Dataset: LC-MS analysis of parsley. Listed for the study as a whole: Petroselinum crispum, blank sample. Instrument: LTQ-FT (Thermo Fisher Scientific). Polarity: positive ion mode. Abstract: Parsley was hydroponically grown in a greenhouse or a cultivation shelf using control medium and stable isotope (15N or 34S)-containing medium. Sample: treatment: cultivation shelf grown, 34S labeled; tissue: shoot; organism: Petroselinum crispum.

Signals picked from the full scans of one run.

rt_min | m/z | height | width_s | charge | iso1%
12.92 | 416.1727 | 4.5e4 | 17 | - | -
12.96 | 811.2694 | 2.1e5 | 17 | 1 | 34
12.96 | 1189.9166 | 6.5e4 | 20 | 2 | 180
12.96 | 204.0865 | 6.5e4 | 20 | - | -
12.96 | 973.3242 | 6.3e4 | 11 | - | -
12.96 | 1289.4480 | 5.4e4 | 17 | - | -
12.96 | 368.5940 | 5.0e4 | 20 | - | -
12.96 | 865.3079 | 4.6e4 | 31 | - | -
12.96 | 1171.3970 | 4.3e4 | 17 | - | -
13.01 | 964.8250 | 8.3e4 | 34 | - | -
13.01 | 365.1054 | 8.0e4 | 34 | - | -
13.01 | 145.0493 | 3.7e4 | 17 | - | -
13.01 | 866.2989 | 2.3e4 | 25 | - | -
13.07 | 516.9734 | 7.2e4 | 34 | - | -
13.07 | 1124.1054 | 6.4e4 | 34 | - | -
13.07 | 1207.4330 | 5.7e4 | 23 | - | -
13.07 | 691.2357 | 3.9e4 | 33 | - | -
13.07 | 707.1522 | 3.2e4 | 20 | - | -
13.11 | 490.1761 | 1.9e5 | 23 | - | -
13.11 | 867.2341 | 1.8e5 | 22 | 1 | 28
13.11 | 684.2540 | 9.7e4 | 26 | - | -
13.11 | 504.1908 | 8.8e4 | 15 | - | -
13.11 | 849.2135 | 6.3e4 | 20 | - | -
13.11 | 593.1880 | 6.0e4 | 15 | - | -
13.11 | 342.1383 | 5.8e4 | 22 | - | -
13.11 | 1029.2524 | 5.7e4 | 12 | - | -
13.16 | 594.2595 | 1.5e5 | 15 | - | -
13.16 | 252.1440 | 1.2e5 | 15 | - | -
13.16 | 1209.3544 | 9.1e4 | 26 | - | -
13.16 | 1026.3585 | 2.7e4 | 23 | - | -
13.21 | 1217.3743 | 6.7e4 | 21 | 2 | 126
13.21 | 864.3248 | 6.1e4 | 26 | - | -
13.21 | 875.2697 | 4.9e4 | 16 | 2 | 82
13.21 | 384.0805 | 3.5e4 | 57 | - | -
13.26 | 1227.3655 | 1.2e5 | 25 | 1 | 53
13.26 | 1054.3156 | 7.8e4 | 19 | 2 | 101
13.26 | 541.1402 | 5.6e4 | 27 | - | -
13.26 | 1225.3698 | 5.3e4 | 12 | - | -
13.31 | 738.1498 | 1.5e5 | 26 | - | -
13.31 | 712.1959 | 1.2e5 | 16 | 2 | 43
13.31 | 883.2581 | 1.1e5 | 21 | 2 | 63
13.31 | 1046.3363 | 4.7e4 | 23 | - | -
13.31 | 1125.3149 | 4.7e4 | 27 | - | -
13.36 | 588.0977 | 1.0e5 | 24 | - | -
13.36 | 751.2076 | 6.2e4 | 15 | - | -
13.43 | 630.1075 | 1.7e5 | 15 | 1 | 32
13.43 | 231.0263 | 7.2e4 | 18 | - | -
13.50 | 615.1340 | 4.3e4 | 16 | - | -
13.50 | 735.1957 | 3.3e4 | 15 | - | -
13.55 | 644.0872 | 5.6e4 | 16 | - | -
13.55 | 571.2330 | 4.7e4 | 11 | - | -
13.61 | 441.1008 | 4.3e4 | 38 | - | -
13.61 | 207.0497 | 4.1e4 | 21 | - | -
13.65 | 605.1302 | 9.7e4 | 18 | - | -
13.65 | 189.0391 | 8.0e4 | 25 | - | -
13.65 | 225.0601 | 5.4e4 | 25 | - | -
13.65 | 602.0726 | 2.5e4 | 14 | - | -
13.69 | 242.0868 | 9.0e4 | 25 | - | -
13.73 | 307.0424 | 7.3e4 | 14 | - | -
13.73 | 649.1588 | 7.0e4 | 8 | - | -
13.73 | 361.1507 | 5.0e4 | 32 | - | -
13.79 | 385.1334 | 2.0e5 | 15 | - | -
13.85 | 337.0887 | 1.9e5 | 15 | - | -
13.92 | 299.1332 | 1.9e5 | 14 | - | -
13.92 | 517.7176 | 1.5e5 | 21 | - | -
13.92 | 659.1418 | 1.4e5 | 17 | - | -
13.92 | 562.9513 | 1.1e5 | 26 | - | -
13.92 | 683.1440 | 1.0e5 | 17 | - | -
13.92 | 518.4627 | 9.8e4 | 18 | - | -
13.92 | 677.0164 | 8.2e4 | 23 | - | -
13.92 | 612.6447 | 6.9e4 | 42 | - | -
13.92 | 368.5961 | 6.9e4 | 26 | - | -
13.92 | 560.3253 | 6.3e4 | 23 | - | -
13.92 | 475.1648 | 5.8e4 | 18 | - | -
13.92 | 483.7217 | 4.7e4 | 26 | - | -
13.92 | 384.1514 | 4.7e4 | 21 | - | -
13.98 | 614.3205 | 2.1e5 | 31 | - | -
13.98 | 386.2006 | 2.0e5 | 10 | - | -
13.98 | 964.8293 | 1.4e5 | 23 | - | -
13.98 | 519.2123 | 1.3e5 | 20 | - | -
13.98 | 516.9754 | 1.2e5 | 20 | - | -
13.98 | 967.4176 | 1.1e5 | 26 | - | -
13.98 | 675.7527 | 1.0e5 | 14 | - | -
13.98 | 614.7423 | 9.3e4 | 24 | - | -
13.98 | 1124.1167 | 8.6e4 | 23 | - | -
13.98 | 563.8330 | 7.7e4 | 18 | - | -
13.98 | 959.6741 | 6.3e4 | 20 | - | -
13.98 | 610.5675 | 5.2e4 | 43 | - | -
13.98 | 518.0894 | 3.3e4 | 47 | - | -
14.03 | 423.0892 | 1.4e5 | 12 | - | -
14.03 | 377.0457 | 6.3e4 | 9 | - | -
14.09 | 460.2022 | 7.7e4 | 14 | - | -
14.09 | 247.0208 | 6.8e4 | 9 | - | -
14.09 | 253.0648 | 6.2e4 | 9 | - | -
14.09 | 371.1555 | 5.6e4 | 18 | - | -
14.13 | 514.1124 | 8.8e4 | 11 | - | -
14.13 | 741.3009 | 4.8e4 | 18 | - | -
14.13 | 229.1541 | 3.2e4 | 29 | - | -
14.17 | 322.1125 | 1.3e5 | 18 | - | -
14.17 | 539.0997 | 3.3e4 | 18 | - | -
14.22 | 575.1803 | 8.1e4 | 18 | - | -
14.22 | 592.2071 | 6.8e4 | 16 | - | -
14.22 | 228.0499 | 3.7e4 | 13 | - | -
14.22 | 629.1011 | 3.3e4 | 13 | - | -
14.26 | 187.0235 | 1.1e5 | 18 | - | -
14.26 | 222.0607 | 1.0e5 | 22 | - | -
14.26 | 346.0862 | 8.2e4 | 27 | - | -
14.26 | 601.0676 | 6.0e4 | 23 | - | -
14.26 | 629.1934 | 2.0e4 | 17 | - | -
14.33 | 564.1753 | 8.2e4 | 23 | - | -
14.33 | 927.2206 | 6.6e4 | 21 | - | -
14.33 | 649.2181 | 5.2e4 | 36 | - | -
14.39 | 687.1680 | 4.1e4 | 36 | - | -
14.39 | 448.0843 | 3.2e4 | 18 | - | -
14.45 | 531.0668 | 4.3e4 | 11 | - | -
14.51 | 397.0413 | 5.5e4 | 19 | - | -
14.51 | 685.1579 | 5.3e4 | 63 | - | -
14.51 | 244.0579 | 4.3e4 | 14 | - | -
14.51 | 451.0504 | 4.2e4 | 41 | - | -
14.57 | 723.1935 | 1.3e5 | 29 | - | -
14.57 | 751.2220 | 7.5e4 | 17 | - | -
14.57 | 241.1544 | 3.4e4 | 30 | - | -
14.57 | 305.0624 | 3.3e4 | 25 | - | -
14.57 | 425.3276 | 2.7e4 | 24 | - | -
14.57 | 604.1259 | 2.5e4 | 11 | - | -
14.62 | 455.1527 | 9.5e4 | 18 | - | -
14.62 | 605.1354 | 7.7e4 | 18 | - | -
14.62 | 702.2667 | 3.4e4 | 27 | - | -
14.67 | 548.2031 | 1.5e5 | 18 | 2 | 49
14.67 | 444.1556 | 1.2e5 | 18 | 2 | 34
14.67 | 340.1089 | 6.4e4 | 18 | - | -
14.67 | 579.2481 | 5.9e4 | 87 | - | -
14.67 | 915.2188 | 3.8e4 | 23 | - | -
14.67 | 662.1370 | 3.3e4 | 12 | - | -
14.67 | 436.1670 | 2.7e4 | 14 | - | -
14.70 | 388.1807 | 7.0e4 | 116 | - | -
14.70 | 633.1811 | 3.5e4 | 10 | - | -
14.70 | 559.1087 | 3.0e4 | 18 | - | -
14.75 | 601.1368 | 1.4e5 | 49 | 1 | 21
14.75 | 701.1534 | 6.9e4 | 57 | 1 | 27
14.75 | 765.1318 | 5.5e4 | 44 | - | -
14.75 | 959.6817 | 2.9e4 | 58 | - | -
14.75 | 365.1043 | 2.6e4 | 60 | - | -
14.81 | 420.1022 | 5.0e4 | 31 | - | -
14.90 | 646.0667 | 9.9e4 | 41 | - | -
14.90 | 307.0783 | 9.8e4 | 57 | - | -
14.90 | 437.9718 | 8.2e4 | 38 | - | -
14.90 | 516.1191 | 7.6e4 | 31 | - | -
14.90 | 856.1695 | 7.1e4 | 41 | - | -
14.90 | 843.0980 | 5.1e4 | 52 | - | -
14.90 | 725.1523 | 4.5e4 | 36 | - | -
14.90 | 515.1706 | 3.0e4 | 77 | - | -
14.90 | 407.0459 | 2.9e4 | 24 | - | -
14.90 | 704.2200 | 2.3e4 | 37 | - | -
14.90 | 419.1572 | 2.2e4 | 21 | - | -
14.96 | 401.1281 | 7.0e4 | 24 | - | -
14.96 | 355.0864 | 6.2e4 | 24 | - | -
14.96 | 612.1294 | 6.1e4 | 27 | - | -
14.96 | 628.1489 | 5.9e4 | 19 | - | -
14.96 | 964.8240 | 5.7e4 | 73 | - | -
14.96 | 428.0883 | 4.6e4 | 41 | - | -
14.96 | 601.0483 | 3.4e4 | 31 | - | -
14.96 | 847.0663 | 2.6e4 | 16 | - | -
14.96 | 781.1020 | 2.5e4 | 14 | - | -
14.96 | 215.0159 | 2.4e4 | 41 | - | -
15.01 | 438.9796 | 1.5e5 | 36 | - | -
15.01 | 409.0187 | 1.4e5 | 38 | 1 | 19
15.01 | 524.1054 | 9.9e4 | 21 | - | -
15.01 | 193.0341 | 7.7e4 | 24 | - | -
15.01 | 614.3289 | 7.7e4 | 21 | - | -
15.01 | 402.0873 | 6.9e4 | 24 | - | -
15.01 | 695.1614 | 2.9e4 | 21 | - | -
15.01 | 846.0647 | 2.8e4 | 67 | - | -
15.01 | 531.6455 | 2.2e4 | 27 | - | -
15.01 | 261.0365 | 2.1e4 | 22 | - | -
15.06 | 418.1547 | 1.3e5 | 41 | - | -
15.06 | 456.0504 | 5.7e4 | 46 | - | -
15.06 | 609.2215 | 4.3e4 | 40 | - | -
15.06 | 615.0427 | 3.8e4 | 28 | - | -
15.06 | 637.1229 | 3.1e4 | 35 | - | -
15.06 | 809.1336 | 2.8e4 | 32 | - | -
15.10 | 232.9881 | 6.9e4 | 43 | - | -
15.10 | 615.1252 | 4.8e4 | 44 | - | -
15.10 | 614.7373 | 4.3e4 | 68 | - | -
15.10 | 823.1336 | 4.3e4 | 18 | - | -
15.10 | 204.0865 | 4.0e4 | 101 | - | -
15.10 | 316.0544 | 3.9e4 | 36 | - | -
15.10 | 580.2091 | 3.5e4 | 25 | - | -
15.10 | 590.0676 | 2.4e4 | 52 | - | -
15.10 | 326.1158 | 2.1e4 | 73 | - | -
15.13 | 617.1126 | 1.7e5 | 46 | 1 | 29
15.13 | 620.1602 | 8.6e4 | 41 | - | -
15.13 | 517.7193 | 5.3e4 | 87 | - | -
15.13 | 962.2480 | 4.4e4 | 84 | - | -
15.13 | 531.1352 | 3.1e4 | 32 | - | -
15.13 | 645.0806 | 2.8e4 | 36 | - | -
15.13 | 461.2190 | 2.3e4 | 33 | - | -
15.16 | 732.1943 | 8.1e4 | 32 | 2 | 55
15.16 | 552.1756 | 6.7e4 | 49 | - | -
15.16 | 420.6017 | 2.5e4 | 27 | - | -
